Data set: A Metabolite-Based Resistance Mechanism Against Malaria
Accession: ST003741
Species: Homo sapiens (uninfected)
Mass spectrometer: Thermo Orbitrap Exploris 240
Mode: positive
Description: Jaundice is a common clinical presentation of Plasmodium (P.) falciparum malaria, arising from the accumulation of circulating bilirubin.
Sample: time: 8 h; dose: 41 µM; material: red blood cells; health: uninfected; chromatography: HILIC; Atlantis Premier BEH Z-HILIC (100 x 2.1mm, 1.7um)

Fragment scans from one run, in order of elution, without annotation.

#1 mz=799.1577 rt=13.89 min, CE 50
S (above 25% of base peak): 404.631; 445.387; 504.681; 559.932; 590.448; 596.541; 621.530; 634.326

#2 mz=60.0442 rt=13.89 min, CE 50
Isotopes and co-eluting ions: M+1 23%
S (above 25% of base peak): 43.018; 60.044 | W (below 5%): 42.034

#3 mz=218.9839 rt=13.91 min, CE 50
S (above 25% of base peak): 69.727; 154.942

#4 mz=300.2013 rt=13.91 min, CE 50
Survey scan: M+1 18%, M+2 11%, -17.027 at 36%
S (above 25% of base peak): 54.215; 89.060; 92.811; 131.974; 268.009; 271.567

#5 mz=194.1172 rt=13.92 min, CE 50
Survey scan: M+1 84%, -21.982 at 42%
S (above 25% of base peak): 58.065; 135.044; 194.117 | M (5-25%): 77.074; 107.049

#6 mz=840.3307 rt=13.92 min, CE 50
S (above 25% of base peak): 103.728; 110.071; 113.345; 228.430; 277.975; 564.873

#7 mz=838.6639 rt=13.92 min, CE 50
S (above 25% of base peak): 94.035; 170.671; 189.525; 238.749; 487.009

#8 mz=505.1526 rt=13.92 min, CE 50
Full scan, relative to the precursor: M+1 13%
S (above 25% of base peak): 127.640; 186.105; 216.314; 284.139

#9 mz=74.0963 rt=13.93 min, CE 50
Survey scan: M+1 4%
S (above 25% of base peak): 74.096 | M (5-25%): 46.065

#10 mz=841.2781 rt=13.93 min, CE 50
S (above 25% of base peak): 467.187; 553.312; 654.354; 767.439

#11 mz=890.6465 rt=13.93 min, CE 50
S (above 25% of base peak): 445.207; 446.200; 485.782; 553.309; 607.355; 654.356; 710.364; 749.438; 767.447; 803.441; 851.809; 866.496

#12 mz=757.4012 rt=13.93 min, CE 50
S (above 25% of base peak): 439.501; 482.181

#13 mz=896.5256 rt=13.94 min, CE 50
S (above 25% of base peak): 110.071 | M (5-25%): 104.400; 105.242; 107.667; 120.081; 127.961; 171.673

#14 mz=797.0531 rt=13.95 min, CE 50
S (above 25% of base peak): 730.742; 767.447

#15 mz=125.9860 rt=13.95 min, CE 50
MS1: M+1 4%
S (above 25% of base peak): 75.543; 84.960; 108.045 | M (5-25%): 48.147; 78.497

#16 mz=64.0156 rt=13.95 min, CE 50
S (above 25% of base peak): 42.647; 44.520; 48.151; 51.642; 59.265

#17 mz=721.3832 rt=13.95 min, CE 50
S (above 25% of base peak): 416.467; 455.019; 458.377; 463.084; 469.202; 496.376; 552.682; 577.189; 604.944; 605.307

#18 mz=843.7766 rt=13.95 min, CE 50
S (above 25% of base peak): 426.287

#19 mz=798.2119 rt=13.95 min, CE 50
S (above 25% of base peak): 84.081; 110.071; 129.102; 228.417 | M (5-25%): 136.585; 146.514

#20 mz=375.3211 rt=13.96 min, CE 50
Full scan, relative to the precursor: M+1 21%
S (above 25% of base peak): 66.229; 74.025; 148.502

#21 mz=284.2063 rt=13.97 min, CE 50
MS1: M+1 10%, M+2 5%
S (above 25% of base peak): 89.672; 103.270; 128.147; 179.159; 187.140; 211.422; 228.434

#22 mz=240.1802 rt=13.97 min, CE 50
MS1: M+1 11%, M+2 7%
S (above 25% of base peak): 105.592; 131.886; 186.553

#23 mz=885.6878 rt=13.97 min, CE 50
S (above 25% of base peak): 102.522; 110.071; 120.080; 137.296; 228.419; 343.593

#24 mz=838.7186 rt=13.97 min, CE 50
S (above 25% of base peak): 228.996; 625.294

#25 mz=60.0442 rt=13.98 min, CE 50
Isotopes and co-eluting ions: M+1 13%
S (above 25% of base peak): 43.018; 60.044 | W (below 5%): 42.034

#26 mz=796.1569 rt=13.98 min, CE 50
S (above 25% of base peak): 84.081; 110.071; 122.053; 409.768; 494.446; 563.461

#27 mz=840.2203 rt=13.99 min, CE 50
S (above 25% of base peak): 100.509; 100.566; 110.071; 281.713; 596.012

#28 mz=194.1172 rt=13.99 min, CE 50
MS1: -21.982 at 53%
S (above 25% of base peak): 58.065; 135.044; 194.118 | M (5-25%): 107.049

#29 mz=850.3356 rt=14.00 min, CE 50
S (above 25% of base peak): 110.071; 120.081; 129.103 | M (5-25%): 97.864

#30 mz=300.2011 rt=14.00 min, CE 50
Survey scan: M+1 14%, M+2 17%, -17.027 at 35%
S (above 25% of base peak): 52.833; 60.618; 63.708; 73.424; 79.547; 79.809; 94.362; 118.874; 137.034; 147.393; 225.559; 265.946
